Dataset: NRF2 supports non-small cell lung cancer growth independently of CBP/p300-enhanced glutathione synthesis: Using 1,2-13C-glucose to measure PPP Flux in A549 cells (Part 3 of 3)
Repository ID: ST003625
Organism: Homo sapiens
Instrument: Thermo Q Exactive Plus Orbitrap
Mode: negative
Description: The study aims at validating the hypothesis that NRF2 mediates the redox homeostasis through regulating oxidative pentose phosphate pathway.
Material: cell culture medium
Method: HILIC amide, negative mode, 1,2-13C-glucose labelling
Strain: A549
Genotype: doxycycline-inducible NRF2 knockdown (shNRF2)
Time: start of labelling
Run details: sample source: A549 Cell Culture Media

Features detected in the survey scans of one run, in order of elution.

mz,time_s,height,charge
315.229,63,3.5e5,1
213.055,63,2.0e5,-
448.138,63,1.8e5,-
405.250,63,1.6e5,-
264.169,63,1.1e5,-
329.153,63,9.7e4,-
167.931,63,8.5e4,-
214.087,63,7.0e4,-
209.081,63,6.8e4,-
382.030,63,6.3e4,-
248.984,63,7.6e5,-
151.039,63,7.2e5,-
96.959,63,6.8e5,-
82.953,63,3.5e5,-
195.905,63,2.2e5,-
311.223,63,2.0e5,-
82.029,63,1.9e5,-
253.144,63,1.9e5,-
209.968,63,1.7e5,-
301.213,63,1.4e5,-
193.086,63,9.6e4,-
113.034,63,7.2e4,-
142.040,63,6.9e4,-
135.970,63,9.5e5,-
356.172,63,4.7e5,-
248.990,63,3.1e5,-
150.001,63,2.2e5,-
257.176,63,2.1e5,-
84.950,63,1.4e5,-
318.203,63,1.1e5,-
408.224,63,9.9e4,-
99.044,63,7.3e4,-
313.931,63,1.7e5,-
255.196,63,1.1e5,-
314.930,63,6.8e4,-
456.031,63,6.5e4,-
171.138,64,4.3e5,-
146.024,64,1.7e5,-
236.105,64,1.6e5,-
221.154,64,1.3e5,-
180.033,64,8.0e4,-
181.123,64,6.4e4,-
271.228,64,4.9e5,1
119.946,64,2.0e5,-
272.883,64,1.8e5,-
268.094,64,9.0e4,-
72.992,64,8.7e4,-
178.842,64,8.6e4,-
137.035,64,8.6e4,-
449.150,64,8.4e4,-
463.291,64,8.1e4,-
116.079,64,8.1e4,-
145.050,64,7.4e4,-
267.038,64,6.3e4,-
208.934,64,5.6e5,-
248.846,64,5.5e5,-
180.102,64,2.8e5,-
383.176,64,2.8e5,-
347.199,64,2.4e5,1
248.994,64,1.7e5,-
385.173,64,1.7e5,-
266.078,64,6.6e4,-
249.970,64,8.1e5,-
339.904,64,2.9e5,-
446.172,64,2.4e5,1
248.952,64,1.5e5,-
441.301,64,1.0e5,-
130.956,64,9.5e4,-
112.039,64,8.5e4,-
466.266,64,8.1e4,-
95.951,64,7.7e4,-
410.195,64,7.4e4,-
255.087,64,7.2e4,-
112.954,64,7.2e4,-
129.018,64,7.1e4,-
357.175,64,6.5e4,-
61.019,65,1.9e5,-
241.181,65,1.6e5,-
164.034,65,1.1e5,-
112.014,65,9.3e4,-
144.041,65,6.6e4,-
227.165,65,2.1e5,-
370.916,65,7.5e4,-
267.160,65,1.6e5,-
223.170,65,6.7e4,-
111.008,65,6.4e4,-
110.975,65,1.3e5,-
105.988,65,6.6e4,-
167.836,66,2.6e5,-
415.234,66,2.0e5,-
182.045,66,1.5e5,-
129.975,66,6.3e4,-
148.969,66,1.3e5,-
478.229,66,8.7e4,-
281.983,66,8.2e4,-
136.862,66,7.2e4,-
201.905,66,7.0e4,-
262.989,66,6.3e4,-
198.850,66,1.1e5,-
147.962,66,8.9e4,-
283.191,66,8.7e4,-
383.881,67,5.5e5,-
194.855,67,3.1e5,-
196.853,67,2.9e5,-
143.990,67,1.5e5,-
221.082,67,1.2e5,-
562.874,67,1.2e5,-
348.870,67,1.0e5,-
125.899,67,8.7e4,-
505.240,67,7.5e4,-
150.055,67,7.5e4,-
243.899,67,7.3e5,-
62.243,67,3.2e5,-
560.876,67,2.6e5,-
313.239,67,1.1e5,-
197.852,67,9.7e4,-
213.883,67,8.7e4,-
223.872,67,3.3e5,-
245.894,67,3.0e5,-
162.913,67,2.4e5,-
392.846,67,2.2e5,-
135.894,67,1.6e5,-
245.150,67,1.5e5,-
162.939,67,1.4e5,-
200.129,67,1.3e5,-
219.977,67,1.0e5,-
159.918,67,1.0e5,-
348.899,67,9.7e4,-
243.196,67,8.9e4,-
394.844,67,7.2e4,-
250.892,67,7.2e4,-
259.166,67,5.9e5,1
221.874,67,4.9e5,-
199.144,67,1.9e5,-
287.198,67,1.1e5,-
307.155,67,9.4e4,-
316.921,67,8.7e4,-
222.952,67,7.9e4,-
107.035,67,7.3e4,-
417.873,67,7.0e4,-
195.855,67,6.9e4,-
353.049,68,7.9e5,1
381.882,68,5.4e5,-
136.891,68,4.1e5,-
132.867,68,2.6e5,-
240.902,68,2.2e5,-
115.919,68,1.8e5,-
231.943,68,1.6e5,-
277.111,68,9.0e4,-
319.003,68,8.6e4,-
365.981,68,7.4e4,-
163.911,68,6.9e4,-
315.254,68,6.6e5,1
464.083,68,1.7e5,1
169.086,68,1.5e5,-
378.250,68,1.4e5,-
346.872,68,1.2e5,-
606.851,68,1.0e5,-
159.886,68,8.8e4,-
95.980,68,7.2e4,-
299.006,68,6.3e4,-
129.990,68,3.6e5,-
211.097,68,1.4e5,-
458.010,68,1.4e5,-
144.110,68,9.7e4,-
239.092,68,7.8e4,-
199.849,68,6.6e4,-
142.040,68,6.5e4,-
229.144,68,6.3e4,-
209.118,68,9.2e5,1
401.088,68,4.8e5,1
248.849,68,4.1e5,-
213.149,68,1.9e5,-
63.991,68,1.6e5,-
60.001,68,1.2e5,-
604.851,68,1.2e5,-
243.018,68,1.0e5,-
62.984,68,9.0e4,-
295.078,68,7.9e4,-
329.099,68,7.8e4,-
346.260,68,7.5e4,-
242.007,69,2.2e5,-
226.006,69,1.7e5,-
122.024,69,1.4e5,-
143.107,69,8.6e5,-
306.014,69,5.7e5,-
199.133,69,2.0e5,-
253.144,69,1.6e5,-
171.831,69,1.6e5,-
387.254,69,1.4e5,-
227.004,69,1.4e5,-
239.032,69,1.3e5,-
307.014,69,1.1e5,-
382.012,69,1.0e5,-
221.118,69,9.3e4,-
278.995,69,9.2e4,-
308.011,69,9.0e4,-
200.023,69,7.4e4,-
167.019,69,1.4e5,-
248.944,69,8.7e4,-
